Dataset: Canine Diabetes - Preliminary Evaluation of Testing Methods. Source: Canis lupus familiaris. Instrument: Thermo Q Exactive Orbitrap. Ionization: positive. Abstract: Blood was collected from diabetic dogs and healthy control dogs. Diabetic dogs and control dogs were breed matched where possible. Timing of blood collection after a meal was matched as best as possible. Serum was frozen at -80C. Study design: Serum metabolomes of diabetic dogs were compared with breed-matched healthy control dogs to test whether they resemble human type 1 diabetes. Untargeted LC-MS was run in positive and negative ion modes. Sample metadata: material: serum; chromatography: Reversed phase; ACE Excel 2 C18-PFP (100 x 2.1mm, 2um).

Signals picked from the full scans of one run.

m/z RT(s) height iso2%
295.2258 664 5.7e5 -
327.1404 664 3.7e5 -
348.2733 664 3.3e5 -
95.0437 664 2.7e5 -
83.5168 664 1.9e5 -
185.1164 664 1.8e5 -
90.5067 664 9.2e5 -
195.1738 665 2.9e5 -
616.4620 665 1.8e5 -
82.0221 665 5.3e5 -
82.5370 665 2.4e5 -
199.1687 665 1.9e5 -
89.0080 665 2.0e5 -
83.5167 666 1.8e5 -
89.5066 666 9.4e5 -
102.0613 666 2.7e5 -
70.0124 666 6.2e5 -
91.5044 666 4.0e5 -
231.1371 666 1.8e5 -
83.5167 667 2.0e5 -
102.0069 667 2.7e5 -
82.0220 668 5.1e5 -
82.5370 668 2.8e5 -
95.0437 668 2.6e5 -
89.0080 668 2.3e5 -
89.5065 668 9.1e5 -
253.0810 668 6.5e5 -
88.0756 668 2.6e5 -
92.5222 669 3.0e5 -
209.0914 669 2.7e5 -
82.5370 669 2.5e5 -
90.5067 669 9.7e5 -
181.0402 669 2.6e5 -
89.0080 670 2.4e5 -
157.1220 670 2.2e5 -
89.5066 670 9.7e5 -
82.0220 670 5.4e5 -
83.5168 670 1.9e5 -
196.0963 670 3.5e5 -
134.0444 670 5.0e5 -
91.5044 670 4.0e5 -
102.0079 671 1.9e5 -
82.0220 672 5.1e5 -
102.0607 672 2.8e5 -
166.0972 672 1.8e5 -
88.0756 672 2.5e5 -
89.0080 673 2.3e5 -
73.5316 673 1.8e5 -
90.5067 673 1.0e6 -
123.0487 673 9.7e5 -
95.0437 673 2.5e5 -
82.0220 673 5.0e5 -
89.5066 673 9.9e5 -
412.3257 674 1.8e5 -
83.5168 674 1.8e5 -
92.5223 674 2.8e5 -
102.0062 674 2.7e5 -
89.5066 675 9.6e5 -
91.5044 675 4.3e5 -
215.1636 676 3.8e5 -
197.1531 676 1.9e5 -
89.0081 676 2.7e5 -
83.5168 676 1.9e5 -
90.5067 677 1.1e6 -
82.0221 677 4.7e5 -
134.0445 677 4.1e5 -
88.0756 678 2.6e5 -
82.5371 678 2.6e5 -
70.0124 678 6.3e5 -
91.5044 678 5.1e5 -
268.1875 678 4.6e5 -
82.0221 679 5.3e5 -
174.6012 679 4.5e5 -
89.0081 679 2.4e5 -
83.5168 679 1.9e5 -
95.0438 679 2.9e5 -
102.0611 679 2.6e5 -
70.0124 680 5.5e5 -
211.1687 680 2.3e5 -
79.0177 680 1.7e5 -
89.5066 680 9.2e5 -
266.1508 680 2.0e5 -
225.1954 681 3.1e5 -
83.5168 681 1.7e5 -
95.0438 682 2.6e5 -
331.2469 683 2.2e5 -
261.1377 683 1.7e5 -
89.5066 683 1.0e6 -
89.0080 683 2.6e5 -
90.5067 683 1.2e6 -
102.0614 683 2.4e5 -
229.1217 683 9.2e5 -
102.0053 684 2.2e5 -
91.5044 684 4.6e5 -
273.2528 684 2.9e5 -
89.0080 684 2.1e5 -
156.0708 684 1.8e5 -
167.5374 685 1.9e5 -
144.5632 685 1.8e5 -
229.0490 685 6.1e5 -
249.5621 685 3.3e5 -
151.5327 685 3.2e5 -
103.0539 685 2.9e5 -
152.5328 685 2.9e5 -
145.5300 685 2.6e5 -
207.0539 685 2.4e5 -
131.0491 685 2.4e5 -
386.1377 685 2.2e5 -
257.0799 685 2.0e5 -
569.2161 685 1.8e5 -
289.0486 685 1.7e5 -
190.0854 685 1.7e5 -
164.0599 685 8.5e5 -
154.0334 685 6.5e5 -
186.0545 685 6.4e5 -
173.0461 685 4.7e5 -
172.0456 685 2.8e5 -
149.0594 685 2.8e5 -
376.2010 685 2.5e5 -
310.1015 685 2.4e5 -
144.0483 685 2.4e5 -
345.1106 685 1.9e5 -
174.0438 685 1.9e5 -
193.5726 685 1.7e5 -
151.0346 685 2.6e5 -
330.0749 685 1.9e5 -
248.5544 686 2.3e5 -
171.1375 686 2.2e5 -
301.0743 686 4.1e5 -
146.0597 686 2.8e5 -
132.0804 686 2.3e5 -
159.0913 687 1.2e6 -
130.0647 687 1.1e6 -
172.0382 687 6.4e5 -
91.5044 687 4.3e5 -
183.5652 687 2.5e5 -
163.0519 687 1.2e6 -
74.0600 687 8.8e5 -
231.0758 687 8.0e5 -
328.0594 687 4.0e5 -
350.2063 687 2.3e5 -
173.0360 687 2.1e5 -
151.5251 687 2.0e5 -
147.0677 687 2.0e5 -
142.5387 687 1.8e5 -
171.0380 687 4.7e5 -
173.5387 687 3.2e5 -
268.0595 687 2.8e5 -
424.3258 688 2.8e5 -
172.1692 688 2.9e5 -
89.0081 689 2.4e5 -
89.0081 689 3.0e5 -
102.0063 689 2.5e5 -
90.5067 690 1.3e6 -
82.0221 690 5.1e5 -
91.5044 690 5.0e5 -
82.5371 690 2.4e5 -
83.5168 690 1.8e5 -
343.2947 690 2.5e5 -
558.4208 690 2.1e5 -
449.3263 690 2.1e5 -
89.5066 690 1.0e6 -
200.0827 691 2.4e5 -
82.5370 691 2.2e5 -
165.0906 691 3.7e5 -
279.1582 691 6.2e5 -
427.3130 691 2.2e5 -
151.0750 691 3.4e5 -
89.0080 692 2.9e5 -
82.0221 693 5.0e5 -
89.0080 693 2.8e5 -
169.1582 693 3.3e5 -
514.3943 693 2.5e5 -
82.5371 693 2.4e5 -
83.5168 693 1.8e5 -
70.0124 693 5.7e5 -
91.5044 694 5.5e5 -
70.0124 694 4.8e5 -
102.0609 694 2.6e5 -
73.0646 694 1.8e5 -
84.0637 695 3.5e5 -
89.0081 695 3.0e5 -
289.2365 696 7.4e5 -
145.1220 696 7.0e5 -
311.2185 696 1.9e5 -
405.3002 696 1.9e5 -
73.0647 696 5.5e5 -
544.3857 696 1.7e5 -
70.0125 697 5.4e5 -
102.0069 697 2.4e5 -
83.5168 697 1.9e5 -
89.5066 697 1.0e6 -
92.5223 697 2.3e5 -
89.0081 697 3.0e5 -
182.1172 697 1.8e5 -
169.1219 697 1.8e5 -
295.2260 698 8.6e5 -
353.2290 698 1.1e6 -
348.2734 698 2.0e5 -
205.6138 699 1.2e6 -
